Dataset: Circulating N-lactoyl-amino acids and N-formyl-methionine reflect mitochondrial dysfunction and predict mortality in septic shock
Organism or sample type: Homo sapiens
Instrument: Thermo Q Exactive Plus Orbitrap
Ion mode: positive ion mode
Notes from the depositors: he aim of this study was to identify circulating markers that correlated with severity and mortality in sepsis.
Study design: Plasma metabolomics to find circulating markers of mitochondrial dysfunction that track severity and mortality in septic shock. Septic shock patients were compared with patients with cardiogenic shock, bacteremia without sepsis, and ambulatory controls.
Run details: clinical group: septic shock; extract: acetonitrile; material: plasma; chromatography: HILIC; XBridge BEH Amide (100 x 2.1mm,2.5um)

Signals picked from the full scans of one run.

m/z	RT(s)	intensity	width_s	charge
709.072	220	1.4e6	19	1
446.053	220	1.3e6	16	-
444.056	220	1.1e6	16	-
100.051	221	2.6e6	10	1
313.085	223	1.2e7	5	1
196.060	223	2.7e6	8	1
468.153	223	1.6e6	5	1
304.212	223	1.2e6	7	1
74.096	223	1.2e6	7	1
130.061	226	8.5e6	7	1
147.080	226	3.8e6	6	1
255.226	227	3.1e7	7	1
175.075	227	5.1e6	6	1
121.028	227	3.7e6	6	1
266.139	231	9.5e6	7	1
162.055	231	2.2e6	5	1
246.170	232	1.2e7	10	1
348.135	232	4.6e6	12	1
137.046	232	1.7e6	7	1
122.081	232	1.2e6	14	1
100.076	237	1.7e6	6	1
158.027	238	6.7e6	7	1
482.140	242	3.3e6	8	1
499.167	242	2.7e6	6	1
146.060	242	2.0e6	5	1
306.108	242	1.6e6	8	1
205.097	243	7.3e7	6	1
188.071	243	5.5e7	6	1
118.123	243	4.0e6	7	1
159.092	243	3.0e6	6	1
504.122	243	1.9e6	8	1
409.187	243	1.6e6	6	1
686.230	243	1.4e6	6	1
175.071	245	9.2e6	8	1
227.079	245	5.2e6	7	1
243.053	245	3.4e6	8	1
118.065	245	2.7e6	5	1
249.061	245	1.3e6	8	1
144.081	245	1.2e6	9	1
259.049	246	5.0e7	6	1
107.049	246	2.2e6	5	1
281.031	246	1.6e6	6	-
86.096	246	1.5e6	5	-
126.012	246	1.1e6	6	-
303.170	246	1.1e6	8	1
166.086	247	3.3e8	8	1
120.081	247	1.8e8	8	1
121.084	247	1.5e7	8	1
103.054	247	1.3e7	8	1
118.065	247	3.8e6	5	1
149.060	247	3.4e6	8	1
131.049	247	3.4e6	7	1
167.083	247	1.4e6	8	-
280.121	247	1.1e6	7	1
209.092	248	1.1e7	7	1
231.074	248	4.2e6	6	1
192.065	248	2.8e6	7	1
593.333	248	2.6e6	8	1
622.364	248	2.1e6	5	1
192.105	248	1.4e6	7	1
94.065	248	1.3e6	6	-
190.086	248	1.2e6	8	1
235.173	249	2.9e7	6	1
232.154	249	1.6e7	8	1
534.312	249	1.3e7	6	1
578.338	249	5.4e6	6	1
281.113	249	2.3e6	6	1
210.050	249	1.8e6	9	1
490.285	250	3.1e7	6	1
86.096	250	4.3e6	3	-
591.317	250	2.1e6	8	1
495.241	250	1.5e6	6	1
446.259	251	4.6e7	6	1
246.108	251	2.2e6	7	1
402.233	253	5.3e7	6	1
451.214	253	3.8e6	6	1
385.206	253	1.7e6	6	1
407.188	254	7.6e6	6	1
423.162	254	1.6e6	6	1
132.102	255	2.1e8	7	1
358.207	255	3.1e7	6	1
133.105	255	1.4e7	7	1
363.162	255	7.1e6	5	1
87.100	255	4.4e6	7	1
341.180	255	2.6e6	6	1
379.136	255	1.1e6	5	1
86.096	256	7.2e7	5	1
314.181	256	1.4e7	6	1
319.136	256	5.1e6	5	1
297.154	256	4.8e6	6	1
273.048	256	1.1e6	6	1
257.074	257	3.0e6	7	1
267.059	258	4.6e6	8	1
577.184	258	4.1e6	7	1
253.128	260	1.3e7	6	1
270.155	260	1.0e7	6	1
275.110	260	5.8e6	5	1
241.070	261	3.8e6	5	2
202.118	261	3.0e6	7	1
481.132	261	2.7e6	8	1
133.061	261	1.3e6	7	1
231.084	262	5.3e6	6	1
220.118	262	1.5e6	6	1
242.100	262	1.5e6	6	1
209.102	263	7.3e6	6	1
246.108	263	4.3e6	7	1
226.128	263	1.1e6	6	1
100.076	265	2.2e6	6	1
132.102	266	1.3e8	7	1
86.096	266	6.8e7	5	1
133.105	266	8.3e6	7	1
87.100	266	4.1e6	7	1
166.086	267	4.7e6	8	-
86.096	268	5.7e7	7	1
130.086	268	1.1e7	6	1
84.081	268	1.9e6	7	1
244.079	271	5.5e6	8	1
150.058	272	6.1e7	5	1
133.032	272	2.0e7	5	1
139.050	272	1.0e7	6	1
104.053	272	6.3e6	4	1
168.063	272	1.2e6	5	-
187.058	272	1.1e6	5	-
102.055	272	1.1e6	4	1
221.157	273	1.8e7	6	1
218.139	273	1.3e7	6	1
246.095	274	1.6e6	5	-
102.055	274	1.5e6	4	1
481.132	277	9.1e6	7	1
241.069	278	9.9e6	7	2
86.096	278	2.1e6	7	-
503.113	278	1.3e6	7	1
118.086	279	3.2e8	7	1
235.165	279	2.3e7	5	1
221.186	279	1.4e7	8	1
257.147	279	9.4e6	6	1
119.090	280	1.8e7	7	1
140.068	280	7.2e6	7	1
104.107	283	3.1e8	14	1
176.139	283	3.6e6	6	1
144.102	284	9.1e6	7	1
411.049	285	1.5e6	7	1
226.045	285	1.1e6	7	1
182.081	286	9.3e7	7	1
165.055	286	2.0e7	7	1
136.076	286	1.8e7	7	1
123.044	286	6.2e6	7	1
119.049	286	3.5e6	7	1
147.044	286	2.8e6	7	1
95.049	286	1.2e6	6	-
104.107	287	2.8e8	7	1
105.110	287	1.7e7	13	1
91.054	287	1.8e6	6	1
171.076	287	1.4e6	5	-
72.081	289	4.7e6	4	-
350.084	290	5.7e6	6	1
345.129	290	2.3e6	6	1
509.176	290	2.1e6	6	1
152.070	290	2.0e6	6	1
180.049	290	1.5e6	8	1
445.181	291	3.6e6	6	1
366.058	291	2.4e6	6	1
563.169	291	2.0e6	6	1
118.086	292	1.4e8	8	1
72.081	292	3.4e7	7	1
119.090	292	7.9e6	8	1
148.097	292	1.3e6	7	1
126.022	294	2.9e7	7	1
520.217	294	8.8e6	14	1
506.202	294	7.1e6	6	1
148.004	294	2.2e6	9	1
86.096	294	1.5e6	8	-
171.076	296	2.3e6	9	1
459.147	296	1.9e6	6	1
145.133	296	1.1e6	6	1
138.055	297	4.8e6	4	1
169.986	297	1.6e6	13	-
104.071	298	2.4e7	5	1
204.123	299	2.1e8	7	1
207.142	299	6.6e7	7	1
85.028	299	2.4e6	6	1
608.312	299	2.1e6	6	1
141.066	299	1.3e6	4	-
229.155	300	3.7e7	6	1
246.095	300	1.5e6	6	1
233.063	302	5.0e6	6	1
140.068	302	1.9e6	6	-
226.105	302	1.6e6	7	1
219.026	302	1.3e6	18	1
117.074	303	2.6e7	7	1
137.071	303	1.7e7	9	1
130.086	303	8.8e6	8	1
199.069	303	1.6e6	6	-
116.071	304	4.6e8	7	1
205.068	304	3.5e7	7	1
70.065	304	1.1e7	7	1
203.053	305	8.6e7	15	1
197.053	305	6.0e6	6	1
173.092	305	5.6e6	8	1
241.154	305	2.8e6	7	1
126.022	305	2.5e6	8	-
535.174	305	2.2e6	6	1
408.096	305	1.8e6	6	1
209.073	306	3.1e7	14	1
182.081	306	8.2e6	12	1
186.112	306	4.7e6	9	1
244.079	306	3.9e6	13	1
136.076	306	2.1e6	12	1
165.055	306	1.9e6	12	1
208.069	306	1.7e6	14	-
250.099	306	1.5e6	14	-
150.058	306	1.4e6	10	-
157.061	307	1.5e7	8	1
268.154	307	8.1e6	7	1
111.055	307	1.3e6	8	-
114.066	307	1.2e6	40	-
141.066	309	6.2e6	7	1
248.149	309	5.6e6	7	1
282.120	309	5.4e6	7	1
147.047	309	4.7e6	7	1
164.074	309	3.5e6	6	1
184.072	309	2.4e6	7	1
188.128	309	2.0e6	8	1
204.134	309	1.5e6	7	1
123.055	309	1.2e6	3	-
312.111	310	6.6e6	6	1
198.097	310	4.8e6	9	1
318.131	310	2.3e6	6	1
161.092	310	1.2e6	7	1
247.092	311	9.2e6	6	1
414.053	311	4.0e6	5	1
180.087	311	3.1e6	9	1
204.118	311	1.8e6	10	-
358.093	311	1.6e6	6	1
336.111	311	1.6e6	6	1
166.086	311	1.2e6	14	-
148.097	313	1.9e6	8	1
105.074	313	1.3e6	7	1
201.030	313	1.3e6	5	-
344.134	314	3.7e6	5	1
106.086	314	3.4e6	6	1
350.154	314	1.2e6	5	-
286.119	314	1.1e6	6	-
402.126	316	9.5e6	8	1
280.139	316	4.9e6	6	1
263.074	316	2.6e6	8	1
128.071	316	2.5e6	7	1
366.116	316	2.2e6	5	1
286.159	316	1.7e6	6	-
127.050	316	1.6e6	6	-
146.092	316	1.5e6	7	-
492.186	316	1.5e6	6	1
132.077	316	1.3e6	7	-
269.124	317	7.3e6	5	1
302.121	317	4.2e6	5	1
308.141	317	1.4e6	5	-
592.317	317	1.2e6	6	1
169.036	317	1.2e6	5	-
295.129	318	1.7e6	6	1
267.120	318	1.6e6	6	1
90.055	318	1.2e6	4	-
122.081	319	1.8e6	14	-
148.043	320	3.3e6	4	1
548.291	320	3.2e6	6	1
131.118	320	2.1e6	8	1
504.265	322	7.8e6	5	1
143.082	323	1.4e6	5	-
219.027	323	1.1e6	5	-
481.168	324	9.1e6	5	-
525.194	324	4.1e6	4	-
460.238	324	3.1e6	5	1
160.901	324	1.4e6	8	-
557.079	325	6.3e6	4	1
96.928	325	3.2e6	4	-
137.943	325	2.6e6	4	-
655.056	325	2.2e6	5	-
156.042	325	1.7e6	7	-
519.124	325	1.5e6	5	-
218.943	326	1.4e6	15	-
513.053	328	6.9e6	6	1
611.030	328	3.7e6	6	1
119.925	328	2.6e6	5	-
437.141	328	1.9e6	6	1
416.212	328	1.8e6	6	1
316.920	328	1.8e6	12	1
475.097	328	1.2e6	6	1
290.883	329	1.1e7	15	-
626.824	329	9.8e6	9	1
372.829	329	6.5e6	14	1
292.881	329	3.2e6	14	-
192.906	329	3.1e6	15	-
470.806	329	3.1e6	14	1
666.759	329	2.4e6	12	1
568.782	329	1.7e6	14	1
764.736	329	1.5e6	10	1
334.873	329	1.3e6	14	-
628.802	329	1.1e6	14	1
234.917	330	1.1e8	14	1
332.894	330	9.6e7	12	1
176.875	330	7.1e7	19	-
430.871	330	1.6e7	12	1
178.873	330	1.5e7	19	1
528.848	330	1.4e7	10	1
469.027	330	4.4e6	6	1
567.004	330	3.2e6	6	1
336.889	330	3.0e6	12	1
724.801	330	2.2e6	9	1
393.115	330	2.0e6	6	1
238.913	330	2.0e6	13	1
140.936	330	1.5e6	15	-
372.186	330	1.3e6	6	1
431.071	330	1.3e6	6	-
122.924	330	1.2e6	14	-
486.837	330	1.2e6	13	1
664.981	330	1.1e6	5	-
532.844	330	1.1e6	9	-
136.940	331	2.6e8	15	1
94.930	331	2.7e7	9	-
658.861	331	2.3e6	6	1
119.925	331	2.3e6	7	-
557.874	331	2.1e6	6	1
655.851	331	2.0e6	7	1
132.066	331	1.2e6	7	-
168.977	332	3.3e7	7	-
165.967	332	2.7e7	6	1
93.065	332	8.8e6	6	-
364.930	332	7.8e6	7	1
361.920	332	6.7e6	7	1
90.055	332	6.4e6	6	1
266.954	332	5.8e6	7	1
263.943	332	5.1e6	7	1
170.975	332	4.7e6	7	-
560.884	332	2.3e6	7	1
462.907	332	1.9e6	7	-
459.897	332	1.7e6	7	-
322.920	332	1.2e6	7	-
136.935	333	1.8e6	13	-
136.945	333	1.6e6	13	-
246.004	333	1.6e6	6	1
425.001	333	1.5e6	6	-
132.077	335	2.9e7	7	1
170.032	335	2.8e7	6	1
207.988	335	1.9e7	6	1
305.965	335	4.2e6	6	1
135.096	335	2.6e6	7	-
173.051	335	2.6e6	7	-
152.022	335	1.8e6	7	-
211.007	335	1.8e6	6	-
403.942	335	1.5e6	6	-
94.930	337	3.0e7	9	-
274.852	337	1.7e6	19	-
209.125	338	1.6e8	7	1
96.928	338	4.6e6	19	-
114.032	338	4.2e6	7	1
307.101	338	3.8e6	5	1
405.078	338	2.0e6	5	-
298.045	338	1.8e6	6	1
76.076	338	1.5e6	9	-
208.118	338	1.5e6	7	-
330.818	338	1.3e6	19	-
200.068	339	8.0e7	7	1
140.995	339	9.5e6	7	1
195.977	339	4.2e6	6	1
370.230	339	3.6e6	6	1
379.286	339	2.7e6	5	1
203.087	339	2.1e6	7	1
468.207	339	1.1e6	5	-
120.066	340	5.1e6	8	1
102.055	340	1.2e6	7	-
361.173	340	1.2e6	6	-
171.169	342	7.0e7	7	1
162.112	342	5.3e7	7	1
204.978	342	4.4e6	6	-
165.131	342	1.3e6	7	-
317.056	342	1.2e6	7	1
94.930	343	2.3e7	5	-
129.066	343	2.2e7	5	1
102.091	343	1.6e7	4	1
83.060	343	1.7e6	6	-
153.158	344	2.1e7	5	-
160.901	344	1.9e7	3	-
218.943	344	1.2e7	3	-
203.175	344	8.0e6	5	-
84.081	344	3.2e6	3	-
189.004	344	3.0e6	3	-
220.941	344	1.5e6	3	-
78.046	344	1.3e6	5	-
274.910	344	1.2e6	5	-
76.039	344	1.1e6	6	-
144.927	345	2.6e7	3	-
265.112	345	2.5e7	6	1
202.969	345	2.0e7	5	1
120.966	345	1.6e7	6	1
191.114	345	1.0e7	6	1
124.073	345	1.0e7	7	1
140.047	345	9.2e6	6	1
242.962	345	7.5e6	5	-
122.071	345	6.4e6	5	1
308.933	345	6.3e6	5	-
173.030	345	5.2e6	3	-
